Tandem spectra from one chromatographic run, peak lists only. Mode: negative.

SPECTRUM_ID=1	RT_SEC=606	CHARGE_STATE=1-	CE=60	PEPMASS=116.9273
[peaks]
99.9244	100.0
100.9245	13.9
101.9227	1.4
116.9272	11.2

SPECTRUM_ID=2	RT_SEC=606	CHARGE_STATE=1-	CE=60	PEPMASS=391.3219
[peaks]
71.8799	71.4
81.0328	88.2
89.0416	64.7
89.0616	74.9
89.9675	59.3
99.9244	79.2
183.1896	74.1
227.7791	85.2
391.3215	100.0

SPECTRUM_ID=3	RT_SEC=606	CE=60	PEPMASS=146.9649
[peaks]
61.9869	100.0
87.9241	1.4

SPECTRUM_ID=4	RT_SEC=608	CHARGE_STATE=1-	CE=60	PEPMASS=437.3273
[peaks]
61.9869	77.0
99.9242	71.5
116.9272	100.0
172.1822	49.4

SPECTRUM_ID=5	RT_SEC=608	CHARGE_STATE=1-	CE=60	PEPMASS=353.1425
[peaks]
88.0389	3.9
99.9244	100.0
115.9193	19.1
116.9272	98.1
122.0400	4.0
137.8235	4.2
198.2481	3.9

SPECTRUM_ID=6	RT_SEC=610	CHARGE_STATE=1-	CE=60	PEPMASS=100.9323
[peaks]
99.9244	100.0
100.9246	8.4
100.9322	7.1
100.9597	2.0

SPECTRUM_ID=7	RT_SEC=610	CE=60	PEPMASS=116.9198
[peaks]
99.9244	100.0
100.9245	13.5
101.9232	1.2

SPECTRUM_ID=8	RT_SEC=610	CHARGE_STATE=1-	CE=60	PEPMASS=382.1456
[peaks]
88.8856	3.9
90.9036	4.3
99.9245	100.0
100.9243	4.9

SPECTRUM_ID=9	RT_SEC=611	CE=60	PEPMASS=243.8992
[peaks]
52.2732	3.1
57.9178	2.5
59.6151	3.0
61.9869	100.0
63.4016	2.7
70.6484	3.2
76.5203	3.2
90.7960	3.3
92.3421	6.8
99.9244	13.7
151.3661	3.9
159.3883	3.3
168.5409	4.2
209.2733	4.1
226.4459	3.9

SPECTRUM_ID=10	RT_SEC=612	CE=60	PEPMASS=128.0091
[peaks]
53.5365	48.3
62.4118	45.5
62.8954	59.0
66.8281	45.1
71.3468	53.3
80.4624	55.1
88.7207	52.8
90.4141	54.0
99.9243	100.0
118.7623	52.3

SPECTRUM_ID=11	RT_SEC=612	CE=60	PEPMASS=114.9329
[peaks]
97.9300	8.3
99.9244	100.0
114.9328	2.0

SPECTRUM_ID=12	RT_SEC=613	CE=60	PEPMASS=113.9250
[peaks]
97.9299	100.0
113.9249	13.4

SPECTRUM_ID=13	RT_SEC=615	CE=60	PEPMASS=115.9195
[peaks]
97.9303	1.2
99.9245	100.0
100.9246	5.2
115.9195	13.2

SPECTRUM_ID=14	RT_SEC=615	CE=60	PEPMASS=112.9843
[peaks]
55.3130	1.1
55.8792	1.1
90.6374	1.1
97.9299	100.0

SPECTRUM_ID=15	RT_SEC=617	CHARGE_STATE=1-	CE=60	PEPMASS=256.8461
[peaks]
99.9244	100.0
100.9244	8.9
100.9399	5.2
116.9271	87.0

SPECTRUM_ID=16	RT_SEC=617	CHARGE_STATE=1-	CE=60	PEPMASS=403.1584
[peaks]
57.9709	1.2
93.9417	1.3
99.9245	100.0
100.9245	6.8
100.9316	1.8
115.9195	11.6
116.9273	43.5
117.9274	1.2
127.9883	1.3

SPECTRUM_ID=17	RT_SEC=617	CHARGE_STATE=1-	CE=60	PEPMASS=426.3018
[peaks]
61.9869	66.4
72.0072	44.1
99.9245	88.4
113.8488	43.6
116.9271	100.0
253.0750	52.0
264.8549	49.4

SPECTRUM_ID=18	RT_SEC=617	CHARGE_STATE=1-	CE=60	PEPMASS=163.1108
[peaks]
61.9869	100.0
67.0425	14.9
89.9245	18.0
116.9193	26.3

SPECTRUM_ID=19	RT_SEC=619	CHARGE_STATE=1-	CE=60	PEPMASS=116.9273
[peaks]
99.9244	100.0
100.9245	15.6
101.9227	1.4
116.9272	11.4

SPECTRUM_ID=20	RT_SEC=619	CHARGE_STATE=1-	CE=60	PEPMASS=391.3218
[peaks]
52.0407	69.2
88.9191	81.9
89.0837	88.4
96.1153	87.9
99.8768	79.0
99.9249	87.5
110.1097	84.2
189.8385	90.2
286.9943	94.1
297.3268	100.0
324.9947	86.9

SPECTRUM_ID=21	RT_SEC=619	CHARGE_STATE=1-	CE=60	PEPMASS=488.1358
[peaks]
51.9289	3.3
61.9867	5.4
99.9244	100.0
115.9196	19.1
116.9271	44.2
140.0093	3.8

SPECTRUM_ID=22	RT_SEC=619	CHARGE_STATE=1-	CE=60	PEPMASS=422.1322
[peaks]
60.0610	4.7
99.9245	42.7
118.8986	100.0
186.0677	6.3
225.2473	6.3
234.8851	5.9

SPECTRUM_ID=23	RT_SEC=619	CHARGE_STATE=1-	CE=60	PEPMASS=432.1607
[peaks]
51.8580	10.1
61.9867	12.7
92.3438	48.6
99.9245	100.0
109.7423	10.6
148.1329	10.5
164.4867	11.0
415.5492	15.9

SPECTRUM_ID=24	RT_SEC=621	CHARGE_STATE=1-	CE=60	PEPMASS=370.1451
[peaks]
61.9868	6.4
99.9244	100.0
229.0887	5.1
259.0833	5.6
273.7854	5.5

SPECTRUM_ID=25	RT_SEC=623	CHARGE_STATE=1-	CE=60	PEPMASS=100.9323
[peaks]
99.9244	100.0
100.9245	9.3
100.9322	8.2
100.9592	2.0

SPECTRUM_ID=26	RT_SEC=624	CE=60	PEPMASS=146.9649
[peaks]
61.9869	100.0

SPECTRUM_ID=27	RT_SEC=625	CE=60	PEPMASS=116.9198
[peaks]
99.9244	100.0
100.9245	14.1
101.9228	1.6

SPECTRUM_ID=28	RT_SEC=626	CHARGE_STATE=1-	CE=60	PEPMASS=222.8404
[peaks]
53.3058	5.7
60.6403	6.7
99.9244	100.0

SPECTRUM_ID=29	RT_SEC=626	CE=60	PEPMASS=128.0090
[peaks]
52.9404	60.8
85.0026	81.0
99.9243	100.0
128.0088	85.3

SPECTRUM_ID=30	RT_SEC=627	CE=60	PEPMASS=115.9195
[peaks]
97.9298	1.2
99.9244	100.0
100.9245	5.6
115.9194	14.9

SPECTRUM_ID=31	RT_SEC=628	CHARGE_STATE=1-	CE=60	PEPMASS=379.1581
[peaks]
84.9372	1.1
99.9244	100.0
100.9246	6.5
100.9321	8.1
115.9194	16.5
116.9272	85.9
117.9276	5.6

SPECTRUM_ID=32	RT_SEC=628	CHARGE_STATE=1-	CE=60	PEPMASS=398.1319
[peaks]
72.0136	1.4
75.9188	1.4
97.9297	1.9
99.9244	100.0
100.9245	3.2
115.9197	2.6
118.8984	68.5
119.8984	2.9
169.0716	1.4
227.8618	1.6

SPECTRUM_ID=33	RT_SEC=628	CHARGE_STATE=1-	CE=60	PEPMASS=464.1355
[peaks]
61.9871	4.1
75.0129	2.1
77.1087	2.3
83.0351	2.3
99.9245	100.0
100.9247	3.3
100.9322	3.5
115.9194	16.3
116.9273	87.6
165.1785	3.4
190.0540	2.4
333.7792	2.5

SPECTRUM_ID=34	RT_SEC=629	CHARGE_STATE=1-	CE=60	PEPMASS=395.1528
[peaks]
99.9243	91.3
100.9320	34.3
115.9195	100.0
207.1693	4.4
292.7980	5.2
346.1596	4.9
356.2261	5.5

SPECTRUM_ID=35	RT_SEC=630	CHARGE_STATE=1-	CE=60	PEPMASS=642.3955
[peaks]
61.9864	2.3
99.9244	100.0
115.9197	5.4
236.7747	2.2
293.1445	2.1
588.7511	2.4

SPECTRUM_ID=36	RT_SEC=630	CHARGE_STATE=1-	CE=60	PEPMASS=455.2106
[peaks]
71.0124	8.8
99.9244	100.0
100.9245	12.2
100.9321	16.2
101.9226	1.1
115.9194	55.9
116.9272	37.7
117.9271	2.1

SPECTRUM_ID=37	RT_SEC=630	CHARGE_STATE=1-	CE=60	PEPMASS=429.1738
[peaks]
61.9869	6.6
90.9797	3.0
99.9244	100.0
100.9320	7.3
115.9195	37.1
116.9273	55.9

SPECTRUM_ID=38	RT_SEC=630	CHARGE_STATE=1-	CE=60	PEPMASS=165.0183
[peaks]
50.9917	73.8
52.0585	75.0
74.0165	89.8
89.0852	90.5
92.0861	100.0
130.0618	82.3

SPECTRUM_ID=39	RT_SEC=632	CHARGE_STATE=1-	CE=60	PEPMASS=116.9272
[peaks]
99.9244	100.0
100.9245	14.0
101.9227	1.9
116.9271	9.5

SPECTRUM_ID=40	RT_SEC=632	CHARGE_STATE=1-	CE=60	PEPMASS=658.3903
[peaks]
59.9896	4.8
68.0069	5.0
99.9244	93.5
100.9323	5.2
115.9195	9.8
116.9272	100.0
190.8269	5.2
219.1655	6.1
374.2223	6.8
413.0698	7.0

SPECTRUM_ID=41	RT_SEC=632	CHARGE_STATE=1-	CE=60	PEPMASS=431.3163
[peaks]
99.9242	24.1
107.0489	93.1
122.0362	23.9
135.0437	100.0
374.3883	23.4

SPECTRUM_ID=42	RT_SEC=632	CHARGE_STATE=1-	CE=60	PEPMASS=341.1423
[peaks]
61.9872	3.5
99.9244	77.3
100.9321	3.6
115.9195	8.5
116.9273	100.0
175.8403	4.2
184.0984	3.7

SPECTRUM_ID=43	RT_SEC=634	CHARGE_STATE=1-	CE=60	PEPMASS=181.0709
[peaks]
59.0120	79.0
96.9046	100.0
129.8483	92.0
160.1192	97.2

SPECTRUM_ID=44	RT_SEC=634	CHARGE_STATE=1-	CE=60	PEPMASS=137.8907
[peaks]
51.9467	2.6
88.0952	3.2
93.0332	28.8
99.9244	100.0
100.9245	32.8
101.9228	14.3
121.8671	3.4
137.8903	12.5

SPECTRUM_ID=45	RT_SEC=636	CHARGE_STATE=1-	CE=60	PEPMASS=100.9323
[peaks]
99.9244	100.0
100.9246	8.8
100.9322	8.3
100.9595	1.5

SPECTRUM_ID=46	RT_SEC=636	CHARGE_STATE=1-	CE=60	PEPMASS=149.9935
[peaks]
50.1092	10.5
50.2145	10.6
53.3089	11.8
63.7432	12.3
73.3004	12.2
81.1597	12.6
83.1553	11.5
85.8416	14.2
92.3438	20.9
95.6999	11.8
118.8986	100.0

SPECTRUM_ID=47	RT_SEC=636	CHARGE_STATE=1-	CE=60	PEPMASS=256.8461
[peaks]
50.9470	5.0
53.0454	4.8
61.9870	8.8
95.9432	5.6
99.9244	100.0
116.9272	74.2
144.9934	5.5
251.7801	7.7

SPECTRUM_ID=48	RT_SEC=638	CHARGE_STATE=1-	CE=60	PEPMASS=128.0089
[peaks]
56.7546	58.1
57.9336	61.9
70.5831	66.7
75.4780	73.5
99.9246	100.0
113.8443	70.1

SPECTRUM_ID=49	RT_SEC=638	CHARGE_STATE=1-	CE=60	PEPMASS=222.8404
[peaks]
53.0402	6.7
60.0914	5.9
73.8844	7.8
93.0336	7.5
99.9243	100.0

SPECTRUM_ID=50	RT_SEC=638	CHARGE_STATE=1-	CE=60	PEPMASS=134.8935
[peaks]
61.9024	1.1
88.1077	1.4
99.9245	100.0
100.9245	15.3
134.8934	45.2

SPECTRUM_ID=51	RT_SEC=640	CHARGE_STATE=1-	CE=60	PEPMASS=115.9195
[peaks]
99.9244	100.0
100.9245	5.3
115.9195	8.4

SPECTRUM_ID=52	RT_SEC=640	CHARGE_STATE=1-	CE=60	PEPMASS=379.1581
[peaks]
63.9865	1.3
99.9244	100.0
100.9245	2.4
100.9322	5.3
115.9196	15.4
116.9272	77.9
117.9273	6.1
126.1435	1.3

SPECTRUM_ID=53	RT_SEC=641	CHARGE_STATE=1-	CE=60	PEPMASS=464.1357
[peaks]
71.8753	12.5
99.9243	82.1
115.9193	18.5
116.9275	100.0
207.7534	13.8
239.8973	16.3
431.0152	13.9

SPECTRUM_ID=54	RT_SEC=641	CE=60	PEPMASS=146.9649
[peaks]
61.9869	100.0

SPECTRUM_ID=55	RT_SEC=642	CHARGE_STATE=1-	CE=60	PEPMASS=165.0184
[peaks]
61.9869	100.0
89.9242	62.3
113.0840	46.2
121.0812	51.7
123.0685	58.7

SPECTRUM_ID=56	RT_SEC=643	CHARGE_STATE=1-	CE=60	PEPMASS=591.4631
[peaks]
62.0852	65.0
76.9551	79.6
80.0395	86.5
308.8687	100.0
310.0218	87.0
445.4043	99.7

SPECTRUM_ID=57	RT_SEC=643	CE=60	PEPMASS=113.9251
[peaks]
97.9299	100.0
113.9249	17.0

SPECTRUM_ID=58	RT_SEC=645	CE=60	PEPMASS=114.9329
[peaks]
97.9300	5.1
99.9244	100.0

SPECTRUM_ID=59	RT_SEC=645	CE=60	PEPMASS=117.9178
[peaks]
99.9244	100.0
100.9245	50.4
101.9229	16.9
101.9289	3.1
117.9184	2.1

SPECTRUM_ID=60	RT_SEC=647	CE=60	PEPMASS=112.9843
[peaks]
97.9299	100.0

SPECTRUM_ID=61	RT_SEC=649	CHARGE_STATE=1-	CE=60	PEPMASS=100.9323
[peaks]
99.9244	100.0
100.9246	8.9
100.9322	8.6
100.9596	2.4

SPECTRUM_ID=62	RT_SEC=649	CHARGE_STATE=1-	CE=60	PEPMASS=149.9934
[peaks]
58.7817	12.8
76.2411	15.7
92.3412	90.1
98.6775	16.9
108.9766	18.3
117.7648	18.3
118.8984	100.0
125.8003	16.4
137.1532	15.9

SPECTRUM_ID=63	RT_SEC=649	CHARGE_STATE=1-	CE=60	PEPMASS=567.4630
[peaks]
61.9869	64.2
109.8939	69.7
116.8624	72.8
126.1539	75.4
186.8385	72.3
344.0785	100.0
553.5455	77.9

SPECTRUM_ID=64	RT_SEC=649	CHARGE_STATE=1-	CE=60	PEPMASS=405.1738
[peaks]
50.9009	3.6
61.9868	4.7
80.0722	4.5
99.9244	100.0
100.9249	5.9
100.9326	6.6
115.9194	9.3
116.9273	73.2
211.1647	4.3
338.9578	4.1

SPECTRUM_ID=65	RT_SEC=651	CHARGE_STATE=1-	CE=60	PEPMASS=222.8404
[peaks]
61.9868	5.3
73.0759	4.0
76.0616	4.5
99.9244	100.0
142.1338	4.2

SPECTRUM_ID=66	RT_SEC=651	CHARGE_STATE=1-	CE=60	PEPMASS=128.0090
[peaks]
57.3757	54.2
66.0739	57.0
99.9247	100.0

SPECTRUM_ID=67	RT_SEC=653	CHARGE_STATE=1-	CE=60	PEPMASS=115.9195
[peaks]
99.9244	100.0
100.9245	5.9
115.9195	9.9

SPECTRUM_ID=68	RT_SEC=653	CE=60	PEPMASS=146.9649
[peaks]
61.9869	100.0
116.9199	1.0
117.9181	1.1

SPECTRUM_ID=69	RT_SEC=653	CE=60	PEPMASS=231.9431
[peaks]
56.3085	2.3
61.9869	100.0
92.3419	4.6
99.9244	4.4
116.9193	3.5
173.4458	3.7
203.7153	3.6

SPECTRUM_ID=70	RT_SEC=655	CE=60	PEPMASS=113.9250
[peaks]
97.9299	100.0
113.9249	18.7

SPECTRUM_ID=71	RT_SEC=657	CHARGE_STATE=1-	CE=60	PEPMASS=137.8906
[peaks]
93.0330	30.0
99.9244	100.0
100.9245	32.6
101.9228	19.1
137.8906	18.2

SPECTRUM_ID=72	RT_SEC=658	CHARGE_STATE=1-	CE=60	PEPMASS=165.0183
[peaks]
61.9868	100.0
66.0083	50.1
72.9938	47.1
89.9243	87.6
122.0767	46.6

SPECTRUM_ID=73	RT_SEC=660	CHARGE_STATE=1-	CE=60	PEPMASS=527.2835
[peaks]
61.9870	3.1
73.0830	2.2
99.9245	45.7
100.9321	26.5
112.8394	2.2
115.9194	100.0
116.9198	2.7
116.9274	11.3
162.1922	2.4
181.9193	2.5
284.0844	2.6
346.3411	2.9
352.0668	2.6
473.4873	2.5
521.0706	3.2

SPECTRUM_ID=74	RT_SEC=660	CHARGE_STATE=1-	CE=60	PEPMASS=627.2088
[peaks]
61.9869	2.9
99.9244	100.0
100.9245	1.8
108.1339	1.8
178.8602	2.1
442.7388	2.4

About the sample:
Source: Rattus norvegicus
Mass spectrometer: Thermo Q Exactive Orbitrap
Preparation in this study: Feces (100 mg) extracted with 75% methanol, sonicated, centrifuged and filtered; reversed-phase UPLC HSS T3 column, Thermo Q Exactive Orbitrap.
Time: 2 weeks
Treatment: normal saline (CCl4 model control)
Health: CCl4-induced liver fibrosis
Material: feces
Dataset: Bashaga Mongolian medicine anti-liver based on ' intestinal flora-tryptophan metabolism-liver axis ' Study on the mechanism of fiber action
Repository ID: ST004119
